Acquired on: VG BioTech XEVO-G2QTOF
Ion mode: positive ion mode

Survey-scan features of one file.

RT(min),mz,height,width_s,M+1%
4.77,1104.404,1.4e2,7,-
4.77,184.987,1.2e2,2,-
4.77,355.099,1.2e2,7,-
4.78,588.257,1.9e2,5,-
4.78,211.132,1.9e2,3,-
4.78,635.248,1.8e2,5,-
4.79,821.277,3.0e2,3,-
4.79,1174.395,2.0e2,2,48
4.79,607.278,1.2e2,6,-
4.80,606.264,2.2e2,9,-
4.81,604.257,3.4e2,5,-
4.81,652.220,2.7e2,6,-
4.81,171.992,1.8e2,4,-
4.81,632.208,1.8e2,4,-
4.82,651.207,4.0e2,6,-
4.82,149.930,1.2e2,9,-
4.86,169.977,3.5e2,9,-
4.86,130.964,2.3e2,7,-
4.86,837.303,2.1e2,6,-
4.87,209.149,3.6e2,9,-
4.87,177.052,1.2e2,5,-
4.88,778.230,3.3e2,3,-
4.88,818.302,2.7e2,3,-
4.88,602.235,2.5e2,3,-
4.89,207.065,2.5e2,4,-
4.89,1274.376,1.8e2,3,-
4.89,184.986,1.5e2,2,-
4.89,305.251,1.5e2,3,-
4.89,561.166,1.5e2,2,-
4.89,171.991,1.5e2,4,-
4.89,512.211,1.3e2,4,-
4.90,511.201,3.8e2,4,-
4.90,305.244,2.7e2,5,-
4.90,539.339,1.4e2,4,-
4.90,169.123,1.2e2,12,-
4.91,610.164,3.6e2,3,-
4.91,771.226,1.8e2,3,-
4.92,323.261,2.4e2,3,-
4.92,611.165,2.4e2,3,-
4.92,655.171,2.2e2,4,-
4.92,495.155,2.2e2,4,-
4.92,549.123,2.2e2,3,-
4.92,321.245,2.0e2,4,-
4.92,509.189,1.5e2,3,-
4.93,629.191,3.4e2,3,-
4.93,133.100,3.2e2,3,-
4.93,502.262,2.0e2,3,-
4.93,496.167,1.8e2,3,-
4.93,357.261,1.8e2,4,-
4.93,309.240,1.5e2,2,-
4.93,502.272,1.5e2,5,-
4.93,253.141,1.2e2,3,-
4.94,689.235,3.4e2,3,-
4.94,186.955,2.4e2,3,-
4.94,199.987,1.5e2,4,-
4.94,514.218,1.3e2,6,-
4.94,321.240,3.1e2,4,-
4.94,495.165,3.1e2,4,-
4.94,137.094,2.5e2,3,-
4.94,130.010,1.8e2,6,-
4.94,545.200,1.7e2,4,-
4.94,619.259,1.3e2,3,-
4.94,484.279,1.1e2,6,-
4.95,163.039,4.3e2,8,-
4.95,581.207,3.9e2,6,-
4.95,130.967,2.5e2,17,-
4.95,513.211,1.5e2,2,-
4.95,145.050,1.4e2,4,-
4.95,836.267,1.2e2,7,-
4.96,133.103,2.5e2,3,-
4.96,128.951,2.0e2,1,-
4.96,143.038,1.3e2,8,-
4.96,611.184,2.1e2,6,-
4.96,629.164,1.3e2,6,-
4.97,345.302,3.3e2,3,-
4.97,211.171,1.7e2,3,-
5.00,839.338,2.6e2,5,-
5.00,209.157,1.7e2,4,-
5.00,806.311,1.6e2,1,-
5.00,128.948,1.6e2,4,-
5.00,142.123,1.5e2,7,-
5.01,224.162,1.8e2,22,-
5.01,193.118,1.1e2,4,-
5.01,309.202,1.6e2,5,-
5.01,646.256,1.6e2,7,-
5.01,659.363,1.6e2,4,-
5.01,515.226,1.3e2,1,-
5.01,307.255,1.3e2,8,-
5.01,125.061,1.2e2,9,-
5.02,563.198,1.6e2,1,-
5.03,565.178,1.9e2,7,-
5.03,493.189,1.6e2,4,-
5.03,137.094,1.1e2,4,-
5.04,765.119,2.5e2,7,-
5.04,175.146,1.7e2,8,-
5.04,530.208,1.3e2,4,-
5.04,355.095,1.2e2,4,-
5.04,188.959,1.2e2,11,-
5.05,761.120,3.1e2,8,-
5.05,604.258,3.1e2,4,-
5.05,321.247,2.0e2,9,-
5.05,1302.243,1.4e2,3,-
5.05,764.153,1.3e2,9,-
5.05,239.163,1.2e2,5,-
5.07,763.127,4.0e2,7,-
5.07,1153.379,1.2e2,5,-
5.08,546.195,3.4e2,4,-
5.08,628.152,1.8e2,7,-
5.10,211.134,1.4e2,7,-
5.13,595.184,3.2e2,8,-
5.13,343.280,1.7e2,14,-
5.15,598.234,2.8e2,5,-
5.15,635.207,1.7e2,7,-
5.17,619.158,2.1e2,5,-
5.17,550.216,1.6e2,11,-
5.17,169.975,1.6e2,12,-
5.17,254.156,1.5e2,5,-
5.17,186.955,1.2e2,9,-
5.18,538.225,3.2e2,4,-
5.18,663.114,3.1e2,6,-
5.18,158.003,3.0e2,6,-
5.18,566.200,2.9e2,4,-
5.18,225.147,2.3e2,13,-
5.18,642.199,1.9e2,8,-
5.18,465.226,1.8e2,12,-
5.18,125.095,1.3e2,4,-
5.20,537.259,1.6e2,8,-
5.20,537.232,1.4e2,7,-
5.21,642.186,3.2e2,9,-
5.21,457.305,1.3e2,8,-
5.21,237.145,1.2e2,14,-
5.23,130.007,2.0e2,20,-
5.27,207.138,2.0e2,14,-
5.27,181.123,1.2e2,9,-
5.29,530.214,4.1e2,7,-
5.29,632.182,3.3e2,7,-
5.29,495.197,3.0e2,7,-
5.29,1039.400,2.3e2,6,-
5.29,233.155,1.4e2,11,-
5.29,745.148,1.2e2,8,-
5.29,239.166,1.2e2,13,-
5.31,818.298,2.3e2,10,-
5.31,175.148,2.0e2,8,-
5.31,1141.394,1.9e2,6,-
5.31,704.108,1.4e2,8,-
5.33,453.258,4.0e2,3,-
5.33,147.931,1.6e2,13,-
5.33,149.930,1.5e2,4,-
5.35,466.199,3.8e2,8,-
5.35,495.189,1.6e2,11,-
5.35,584.230,1.4e2,8,-
5.35,455.272,1.3e2,8,-
5.40,646.273,2.3e2,12,-
5.40,112.017,1.8e2,18,-
5.41,158.001,3.0e2,9,-
5.41,549.211,1.8e2,8,-
5.41,155.105,1.6e2,20,-
5.41,111.020,4.4e2,4,-
5.41,595.180,2.6e2,7,-
5.41,678.269,2.0e2,4,-
5.41,619.269,1.6e2,3,-
5.41,467.247,1.4e2,18,-
5.42,580.189,3.0e2,12,-
5.42,153.130,1.7e2,12,-
5.42,495.208,1.4e2,2,-
5.43,481.226,2.3e2,5,-
5.43,171.141,1.2e2,21,-
5.45,568.207,4.2e2,13,-
5.45,499.234,2.7e2,8,-
5.45,583.224,2.3e2,5,-
5.45,481.206,1.8e2,8,-
5.45,163.033,1.3e2,13,-
5.47,137.131,4.2e2,4,-
5.47,587.234,2.3e2,9,-
5.47,642.186,1.5e2,10,-
5.47,224.171,1.4e2,5,-
5.47,500.244,1.3e2,9,-
5.47,494.291,1.2e2,8,-
5.50,530.199,4.2e2,10,-
5.50,1133.329,3.6e2,7,-
5.50,127.038,2.0e2,9,-
5.50,155.107,1.8e2,10,-
5.50,149.133,1.5e2,15,-
5.50,591.144,1.3e2,11,-
5.54,481.181,2.5e2,11,-
5.54,639.209,1.9e2,8,-
5.54,169.121,1.7e2,11,-
5.54,191.140,1.6e2,20,-
5.54,737.122,1.4e2,9,-
5.56,239.161,1.5e2,9,-
5.58,761.129,4.0e2,10,-
5.58,763.141,3.3e2,12,-
5.58,195.139,1.1e2,7,-
5.59,526.269,3.2e2,4,-
5.59,133.101,1.7e2,8,-
5.59,183.139,1.3e2,10,-
5.60,524.258,3.4e2,3,-
5.61,765.122,2.1e2,3,-
5.61,764.134,1.2e2,13,-
5.62,169.085,2.6e2,4,-
5.62,154.992,1.5e2,4,-
5.62,188.958,1.4e2,3,-
5.62,186.955,1.8e2,9,-
5.62,602.283,1.4e2,3,-
5.62,147.934,1.2e2,5,-
5.63,675.226,4.2e2,4,27
5.63,125.094,1.6e2,4,-
5.66,224.161,2.6e2,5,-
5.66,128.950,2.0e2,6,-
5.66,130.966,1.7e2,15,-
5.66,567.232,2.5e2,4,-
5.66,143.037,1.9e2,4,-
5.66,968.377,1.1e2,4,-
5.67,1290.854,2.9e2,3,-
5.67,110.020,2.4e2,4,-
5.67,545.193,1.5e2,4,-
5.67,1295.166,1.3e2,4,-
5.68,112.018,3.1e2,9,-
5.68,130.007,2.4e2,7,-
5.68,343.285,2.2e2,6,-
5.68,967.628,1.9e2,2,-
5.68,449.101,1.8e2,5,-
5.68,967.888,1.7e2,3,-
5.68,190.123,1.3e2,2,-
5.68,224.168,2.3e2,6,-
5.70,481.184,2.6e2,4,-
5.70,157.120,1.8e2,3,-
5.70,492.162,1.7e2,4,-
5.70,463.168,1.7e2,4,-
5.70,647.278,1.5e2,4,-
5.70,225.148,1.3e2,5,-
5.71,549.228,4.2e2,3,-
5.71,539.186,4.0e2,3,-
5.71,618.314,3.1e2,4,-
5.71,463.180,2.8e2,5,-
5.71,190.958,1.3e2,4,-
5.71,142.123,1.2e2,6,-
5.72,544.207,3.8e2,4,57
5.72,312.572,2.5e2,2,-
5.72,110.018,2.2e2,3,-
5.72,530.196,2.1e2,3,-
5.72,558.207,1.9e2,3,-
5.72,596.196,1.8e2,5,-
5.72,184.983,1.7e2,11,-
5.72,567.153,1.5e2,4,-
5.72,102.012,1.4e2,8,-
5.72,638.315,2.8e2,3,-
5.72,657.190,2.6e2,3,-
5.72,595.160,1.9e2,6,-
5.72,621.159,1.7e2,4,-
5.73,139.112,2.3e2,6,-
5.73,639.181,1.6e2,8,-
5.73,433.173,1.3e2,2,-
5.74,139.108,1.2e2,6,-
5.75,607.226,2.2e2,3,-
5.76,565.205,2.4e2,4,-
5.76,607.253,2.3e2,3,-
5.76,163.040,2.3e2,3,-
5.76,293.280,1.2e2,8,-
5.76,621.176,2.4e2,2,-
5.76,691.232,2.1e2,1,-
5.76,607.239,1.9e2,7,-
5.77,449.244,1.5e2,4,-
5.77,123.116,1.4e2,14,-
5.80,275.198,1.9e2,6,-
5.80,565.225,1.7e2,6,-
5.80,149.932,1.3e2,7,-
5.80,188.958,1.1e2,14,-
5.83,632.294,3.4e2,5,-
5.83,745.124,2.6e2,10,43
5.83,465.196,2.2e2,11,-
5.83,479.211,2.1e2,7,-
5.85,1023.376,3.7e2,7,-
5.85,513.211,3.2e2,7,-
5.85,749.129,3.0e2,12,49
5.85,720.147,2.1e2,13,-
5.85,613.173,1.8e2,9,-
5.85,1041.388,1.3e2,7,-
5.88,493.192,4.0e2,9,-
5.88,249.184,3.1e2,7,-
5.88,652.194,2.8e2,10,-
5.92,545.190,1.9e2,13,-
5.92,209.152,1.6e2,15,-
5.92,567.221,1.3e2,15,-
5.92,355.103,1.2e2,6,-
5.94,909.462,3.1e2,6,87
5.94,224.165,2.8e2,6,-
5.94,225.144,1.5e2,6,-
5.94,239.165,1.3e2,11,-
5.94,749.092,1.3e2,10,-
5.96,661.405,1.4e2,11,-
5.96,537.216,2.0e2,4,-
5.97,163.037,2.2e2,4,-
5.97,721.121,1.7e2,2,-
5.97,223.168,1.4e2,3,-
5.97,664.276,1.4e2,2,-
5.98,589.217,2.7e2,6,-
5.98,747.153,2.0e2,2,-
5.99,662.273,4.4e2,4,-
5.99,110.017,1.5e2,5,-
6.00,127.037,1.4e2,2,-
6.01,529.187,2.8e2,3,-
6.02,663.260,3.0e2,3,-
6.02,572.252,2.3e2,4,-
6.02,535.197,1.5e2,2,-
6.02,184.986,1.4e2,4,-
6.03,511.204,2.7e2,4,-
6.03,628.252,1.5e2,3,-
6.03,239.166,1.5e2,4,-
6.03,154.991,1.5e2,5,-
6.03,529.208,1.4e2,4,-
6.03,566.149,1.3e2,5,-
6.06,510.172,3.2e2,4,-
6.06,133.099,1.7e2,4,-
6.06,527.196,1.3e2,4,-
6.06,147.932,2.0e2,4,-
6.07,510.196,2.9e2,4,-
6.07,130.966,2.5e2,5,-
6.07,295.228,2.2e2,7,-
6.07,151.112,1.6e2,4,-
6.07,90.505,1.4e2,5,-
6.07,227.166,1.3e2,2,-
6.07,128.950,1.8e2,5,-
6.07,456.281,1.7e2,2,-
6.07,153.125,1.7e2,1,-
6.07,151.109,1.6e2,4,-
6.07,153.128,1.4e2,4,-
6.08,537.244,1.4e2,2,-
6.08,169.087,1.2e2,2,-
6.08,186.956,2.2e2,1,-
6.08,1082.754,2.0e2,1,-
6.08,579.221,1.2e2,5,-
6.09,130.010,2.4e2,1,-
6.09,624.189,1.4e2,1,-
6.09,491.179,1.4e2,1,-
6.09,1082.463,2.5e2,2,-
6.09,616.300,1.8e2,1,-
6.09,188.960,1.6e2,5,-
6.09,293.211,1.2e2,2,-
6.09,169.121,1.7e2,2,-
6.09,182.983,1.4e2,1,-
6.10,547.202,2.9e2,2,-
6.10,355.106,1.5e2,1,-
6.10,497.226,1.2e2,2,-
6.10,130.967,2.1e2,1,-
6.10,139.987,1.9e2,7,-
6.10,537.257,1.8e2,1,-
6.10,102.013,1.7e2,1,-
6.10,1262.880,1.5e2,1,-
6.10,947.524,1.7e2,1,-
6.10,209.151,1.2e2,2,-
6.10,156.991,1.2e2,1,-
6.10,1082.598,3.5e2,1,-
6.10,624.197,2.9e2,2,-
6.10,449.096,1.8e2,2,-
6.10,1082.483,1.6e2,1,-
6.10,504.214,1.5e2,4,-
6.11,511.208,1.4e2,1,-
6.11,340.154,1.1e2,1,-
6.11,606.246,1.3e2,1,-
6.11,623.189,4.3e2,2,-
6.11,495.204,2.2e2,2,-
6.11,142.122,1.5e2,1,-
6.11,295.222,1.4e2,3,-
6.11,154.987,1.3e2,2,-
6.11,139.113,1.2e2,1,-
6.11,90.507,1.2e2,1,-
6.12,130.963,2.1e2,2,-
6.12,389.188,2.0e2,1,-
6.12,777.373,1.4e2,1,-
6.12,483.247,2.1e2,2,-
6.12,184.984,2.3e2,3,-
6.12,147.932,1.4e2,2,-
6.13,110.020,3.1e2,7,-
6.13,143.037,1.6e2,3,-
6.13,453.264,1.3e2,1,-
6.13,167.106,1.3e2,1,-
6.13,777.359,1.6e2,2,-
6.13,223.988,1.6e2,3,-
6.13,597.201,1.4e2,1,-
6.13,1262.537,1.4e2,2,-
6.13,209.154,1.5e2,2,-
6.14,389.193,2.0e2,1,-
6.14,509.181,1.9e2,2,-
6.14,147.929,1.9e2,3,-
6.14,153.127,1.9e2,2,-
6.14,624.193,1.6e2,3,-
6.14,184.990,1.4e2,1,-
6.14,225.187,1.4e2,3,-
6.14,610.154,1.3e2,2,-
6.14,1082.738,1.4e2,2,-
6.14,143.040,2.4e2,3,-
6.14,148.059,1.1e2,2,-
6.15,483.203,3.8e2,2,-
6.15,91.504,1.1e2,2,-
6.15,130.966,2.9e2,2,-
6.15,128.950,2.3e2,4,-
6.15,579.185,1.4e2,2,-
6.15,112.517,1.3e2,3,-
6.15,130.010,3.8e2,4,-
